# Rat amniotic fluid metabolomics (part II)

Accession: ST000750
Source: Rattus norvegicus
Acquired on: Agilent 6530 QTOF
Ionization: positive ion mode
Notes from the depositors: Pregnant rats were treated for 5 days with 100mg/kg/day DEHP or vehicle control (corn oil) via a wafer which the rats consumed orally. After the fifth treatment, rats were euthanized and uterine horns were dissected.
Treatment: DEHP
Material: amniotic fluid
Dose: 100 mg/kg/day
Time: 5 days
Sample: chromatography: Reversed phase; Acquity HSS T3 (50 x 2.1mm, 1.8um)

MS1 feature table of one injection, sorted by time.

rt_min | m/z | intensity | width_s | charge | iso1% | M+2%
21.88 | 307.243 | 4.1e3 | 11 | - | - | -
21.88 | 395.246 | 2.4e3 | 4 | - | - | -
21.88 | 369.241 | 2.2e3 | 6 | - | - | -
21.88 | 625.390 | 2.1e3 | 4 | - | - | -
21.88 | 152.947 | 2.8e3 | 80 | - | - | -
21.88 | 453.298 | 2.8e3 | 3 | - | - | -
21.89 | 323.255 | 8.5e3 | 13 | - | - | -
21.89 | 443.300 | 7.1e3 | 5 | 1 | 27 | -
21.89 | 431.316 | 4.0e3 | 3 | - | - | -
21.89 | 392.314 | 3.0e3 | 6 | - | - | -
21.89 | 147.953 | 2.9e3 | 3 | - | - | -
21.89 | 291.225 | 2.0e3 | 12 | - | - | -
21.89 | 604.389 | 1.8e3 | 3 | 1 | 56 | -
21.90 | 337.251 | 6.5e3 | 8 | - | - | -
21.91 | 515.279 | 4.7e3 | 4 | - | - | -
21.91 | 308.615 | 3.7e3 | 7 | - | - | -
21.91 | 112.988 | 1.8e3 | 12 | - | - | -
21.92 | 188.919 | 2.7e3 | 13 | - | - | -
21.92 | 279.223 | 2.5e3 | 10 | - | - | -
21.92 | 369.248 | 2.2e3 | 5 | - | - | -
21.92 | 186.118 | 2.1e3 | 5 | - | - | -
21.93 | 144.981 | 4.4e3 | 28 | - | - | -
21.93 | 324.259 | 2.5e3 | 5 | - | - | -
21.93 | 310.222 | 2.4e3 | 9 | - | - | -
21.93 | 353.267 | 1.0e4 | 4 | 1 | 19 | -
21.93 | 311.215 | 2.3e3 | 5 | - | - | -
21.93 | 263.199 | 2.2e3 | 6 | - | - | -
21.94 | 487.325 | 9.0e3 | 5 | 1 | 29 | 9
21.94 | 147.109 | 1.9e3 | 9 | - | - | -
21.95 | 397.309 | 4.0e3 | 4 | - | - | -
21.95 | 288.634 | 3.8e3 | 3 | - | - | -
21.95 | 455.314 | 2.7e3 | 4 | - | - | -
21.95 | 604.294 | 2.4e3 | 4 | - | - | -
21.96 | 281.235 | 2.5e3 | 5 | - | - | -
21.97 | 333.623 | 5.4e3 | 4 | 2 | 35 | -
21.97 | 394.331 | 3.9e3 | 3 | - | - | -
21.97 | 397.237 | 3.0e3 | 2 | - | - | -
21.97 | 563.316 | 2.9e3 | 3 | - | - | -
21.97 | 293.645 | 2.5e3 | 3 | - | - | -
21.97 | 624.283 | 2.3e3 | 3 | - | - | -
21.97 | 551.320 | 1.9e3 | 4 | - | - | -
21.97 | 301.208 | 1.8e3 | 6 | - | - | -
21.98 | 482.326 | 9.7e3 | 3 | - | - | -
21.98 | 260.639 | 9.1e3 | 3 | 2 | 33 | -
21.98 | 300.634 | 8.3e3 | 3 | 2 | 41 | -
21.98 | 628.292 | 5.6e3 | 3 | 1 | 45 | -
21.98 | 104.107 | 4.7e3 | 4 | - | - | -
21.98 | 299.633 | 4.7e3 | 4 | 2 | 39 | -
21.98 | 439.272 | 4.4e3 | 5 | - | - | -
21.98 | 478.292 | 3.8e3 | 3 | 1 | 32 | -
21.98 | 301.631 | 3.5e3 | 3 | - | - | -
21.98 | 634.308 | 3.0e3 | 3 | 1 | 45 | -
21.98 | 607.324 | 2.7e3 | 4 | 1 | 48 | -
21.98 | 258.625 | 2.2e3 | 3 | - | - | -
21.98 | 320.624 | 1.8e3 | 3 | - | - | -
21.98 | 303.647 | 9.3e3 | 3 | 2 | 39 | -
21.98 | 590.322 | 6.7e3 | 3 | 1 | 38 | -
21.98 | 531.350 | 5.5e3 | 6 | - | - | -
21.98 | 327.248 | 4.1e3 | 3 | - | - | -
21.98 | 403.243 | 2.2e3 | 6 | - | - | -
21.99 | 363.310 | 1.0e4 | 5 | 1 | 26 | -
21.99 | 201.133 | 6.2e3 | 5 | 2 | 23 | -
21.99 | 524.276 | 6.1e3 | 3 | - | - | -
21.99 | 195.121 | 5.1e3 | 4 | - | - | -
21.99 | 380.335 | 4.5e3 | 4 | - | - | -
21.99 | 497.202 | 1.9e3 | 4 | - | - | -
21.99 | 481.261 | 1.8e3 | 2 | - | - | -
22.00 | 447.264 | 6.6e3 | 5 | 1 | 28 | -
22.00 | 195.123 | 4.8e3 | 4 | - | - | -
22.00 | 540.242 | 2.8e3 | 3 | - | - | -
22.00 | 528.301 | 2.1e3 | 4 | - | - | -
22.01 | 371.224 | 8.1e3 | 7 | - | - | -
22.01 | 548.275 | 5.3e3 | 3 | - | - | -
22.01 | 331.225 | 4.9e3 | 7 | - | - | -
22.01 | 397.243 | 2.7e3 | 3 | - | - | -
22.02 | 144.066 | 2.6e3 | 6 | - | - | -
22.02 | 146.956 | 2.3e3 | 15 | - | - | -
22.03 | 239.150 | 8.7e3 | 5 | 1 | 19 | -
22.03 | 335.252 | 5.4e3 | 26 | - | - | -
22.03 | 194.118 | 2.4e3 | 17 | - | - | -
22.03 | 575.379 | 2.3e3 | 3 | 1 | 44 | -
22.03 | 207.131 | 2.1e3 | 23 | - | - | -
22.03 | 147.104 | 1.8e3 | 13 | - | - | -
22.03 | 169.106 | 6.0e3 | 4 | 2 | 25 | -
22.03 | 525.288 | 2.8e3 | 4 | - | - | -
22.03 | 282.254 | 2.6e3 | 5 | - | - | -
22.03 | 203.054 | 2.5e3 | 16 | - | - | -
22.03 | 378.233 | 2.3e3 | 4 | - | - | -
22.03 | 481.268 | 2.0e3 | 3 | - | - | -
22.03 | 117.957 | 1.9e3 | 4 | - | - | -
22.03 | 255.231 | 1.9e3 | 20 | - | - | -
22.04 | 189.620 | 9.3e3 | 4 | 2 | 28 | -
22.04 | 299.258 | 6.0e3 | 5 | - | - | -
22.04 | 214.918 | 4.3e3 | 128 | - | - | -
22.04 | 185.109 | 3.4e3 | 36 | - | - | -
22.05 | 283.175 | 7.0e3 | 3 | - | - | -
22.05 | 415.299 | 3.4e3 | 5 | - | - | -
22.05 | 250.213 | 3.4e3 | 3 | - | - | -
22.05 | 489.319 | 3.2e3 | 4 | - | - | -
22.05 | 291.227 | 2.9e3 | 3 | - | - | -
22.05 | 193.123 | 1.9e3 | 20 | - | - | -
22.06 | 186.117 | 2.2e3 | 8 | - | - | -
22.07 | 375.251 | 6.9e3 | 4 | - | - | -
22.07 | 459.330 | 5.1e3 | 5 | - | - | -
22.07 | 533.343 | 2.7e3 | 4 | - | - | -
22.08 | 287.634 | 8.1e3 | 3 | 2 | 34 | -
22.08 | 321.623 | 4.8e3 | 5 | - | - | -
22.08 | 289.633 | 4.5e3 | 4 | - | - | -
22.08 | 428.772 | 2.2e3 | 3 | - | - | -
22.08 | 594.274 | 2.2e3 | 4 | - | - | -
22.08 | 516.826 | 2.1e3 | 2 | - | - | -
22.08 | 582.293 | 9.4e3 | 5 | 1 | 61 | 44
22.08 | 333.624 | 8.4e3 | 5 | 2 | 31 | -
22.08 | 604.293 | 8.0e3 | 4 | - | - | -
22.08 | 293.645 | 7.3e3 | 4 | - | - | -
22.08 | 560.297 | 7.0e3 | 3 | - | - | -
22.08 | 600.268 | 6.9e3 | 4 | 1 | 55 | 47
22.08 | 634.308 | 6.3e3 | 5 | 1 | 36 | -
22.08 | 623.370 | 5.1e3 | 6 | - | - | -
22.08 | 559.297 | 4.9e3 | 4 | 2 | 43 | -
22.08 | 429.778 | 4.2e3 | 4 | - | - | -
22.08 | 562.801 | 3.5e3 | 3 | - | - | -
22.08 | 626.277 | 3.5e3 | 5 | - | - | -
22.08 | 618.266 | 3.5e3 | 5 | 1 | 58 | 49
22.08 | 810.976 | 3.3e3 | 3 | 2 | 106 | -
22.08 | 380.861 | 3.2e3 | 3 | - | - | -
22.08 | 320.624 | 3.2e3 | 4 | - | - | -
22.08 | 582.791 | 2.9e3 | 3 | - | - | -
22.08 | 281.645 | 2.8e3 | 4 | - | - | -
22.08 | 625.284 | 2.6e3 | 5 | - | - | -
22.08 | 287.134 | 2.5e3 | 7 | - | - | -
22.08 | 328.609 | 2.4e3 | 5 | - | - | -
22.08 | 558.793 | 2.2e3 | 3 | - | - | -
22.08 | 341.608 | 2.0e3 | 4 | - | - | -
22.09 | 289.184 | 9.4e3 | 4 | 2 | 45 | -
22.09 | 834.975 | 9.3e3 | 2 | 2 | 95 | -
22.09 | 574.300 | 8.6e3 | 3 | 2 | 64 | -
22.09 | 822.977 | 8.0e3 | 3 | 2 | 102 | -
22.09 | 388.527 | 7.3e3 | 3 | 3 | 60 | -
22.09 | 539.410 | 7.2e3 | 5 | 1 | 36 | -
22.09 | 571.298 | 6.9e3 | 3 | 2 | 55 | -
22.09 | 547.360 | 6.6e3 | 3 | - | - | -
22.09 | 299.135 | 5.6e3 | 3 | - | - | -
22.09 | 302.132 | 4.9e3 | 4 | - | - | -
22.09 | 564.815 | 4.6e3 | 2 | - | - | -
22.09 | 312.634 | 3.7e3 | 2 | - | - | -
22.09 | 846.971 | 3.5e3 | 2 | 2 | 74 | -
22.09 | 837.975 | 3.4e3 | 2 | 2 | 94 | -
22.09 | 570.792 | 3.0e3 | 3 | - | - | -
22.09 | 243.184 | 2.6e3 | 2 | - | - | -
22.09 | 652.291 | 2.4e3 | 3 | - | - | -
22.09 | 598.265 | 2.3e3 | 5 | - | - | -
22.09 | 434.768 | 2.1e3 | 3 | 2 | 75 | -
22.09 | 583.791 | 1.8e3 | 2 | - | - | -
22.10 | 441.780 | 9.1e3 | 4 | 2 | 65 | -
22.10 | 556.441 | 8.5e3 | 5 | 1 | 32 | -
22.10 | 624.289 | 5.8e3 | 5 | - | - | -
22.10 | 258.625 | 5.6e3 | 5 | 2 | 33 | -
22.10 | 500.279 | 3.9e3 | 5 | - | - | -
22.10 | 440.774 | 3.5e3 | 5 | 2 | 77 | -
22.10 | 600.465 | 3.5e3 | 5 | - | - | -
22.10 | 801.957 | 2.8e3 | 2 | - | - | -
22.10 | 639.261 | 2.6e3 | 3 | - | - | -
22.10 | 814.963 | 2.6e3 | 2 | - | - | -
22.10 | 583.437 | 2.5e3 | 3 | 1 | 55 | -
22.11 | 62.061 | 5.6e3 | 3 | - | - | -
22.11 | 479.188 | 4.6e3 | 3 | - | - | -
22.12 | 419.277 | 1.0e4 | 4 | 1 | 28 | -
22.12 | 533.268 | 6.4e3 | 3 | 2 | 57 | -
22.12 | 235.206 | 5.8e3 | 4 | - | - | -
22.12 | 487.324 | 3.6e3 | 3 | - | - | -
22.12 | 399.355 | 3.2e3 | 3 | - | - | -
22.12 | 420.758 | 3.1e3 | 3 | 2 | 56 | -
22.12 | 278.612 | 3.1e3 | 4 | - | - | -
22.12 | 541.264 | 2.8e3 | 3 | - | - | -
22.12 | 432.759 | 2.4e3 | 3 | - | - | -
22.12 | 529.292 | 2.4e3 | 6 | - | - | -
22.12 | 667.394 | 2.0e3 | 3 | - | - | -
22.12 | 265.251 | 2.0e3 | 6 | - | - | -
22.12 | 400.225 | 1.8e3 | 7 | - | - | -
22.13 | 649.450 | 7.9e3 | 5 | 1 | 39 | -
22.13 | 417.778 | 3.8e3 | 3 | - | - | -
22.13 | 534.290 | 2.6e3 | 2 | - | - | -
22.13 | 298.147 | 1.8e3 | 5 | - | - | -
22.13 | 467.242 | 8.1e3 | 4 | 1 | 35 | -
22.13 | 309.624 | 4.8e3 | 4 | - | - | -
22.13 | 276.633 | 4.6e3 | 3 | - | - | -
22.13 | 380.250 | 4.4e3 | 9 | - | - | -
22.13 | 297.147 | 3.7e3 | 5 | - | - | -
22.13 | 515.309 | 3.6e3 | 3 | - | - | -
22.13 | 586.305 | 3.2e3 | 5 | - | - | -
22.13 | 396.212 | 3.2e3 | 13 | - | - | -
22.13 | 188.977 | 3.0e3 | 3 | - | - | -
22.13 | 693.473 | 2.8e3 | 4 | 1 | 44 | -
22.13 | 310.131 | 2.1e3 | 2 | - | - | -
22.14 | 369.248 | 3.9e3 | 5 | - | - | -
22.14 | 273.648 | 2.0e3 | 5 | - | - | -
22.14 | 476.281 | 1.8e3 | 2 | - | - | -
22.15 | 454.293 | 7.1e3 | 3 | - | - | -
22.15 | 246.624 | 5.9e3 | 3 | - | - | -
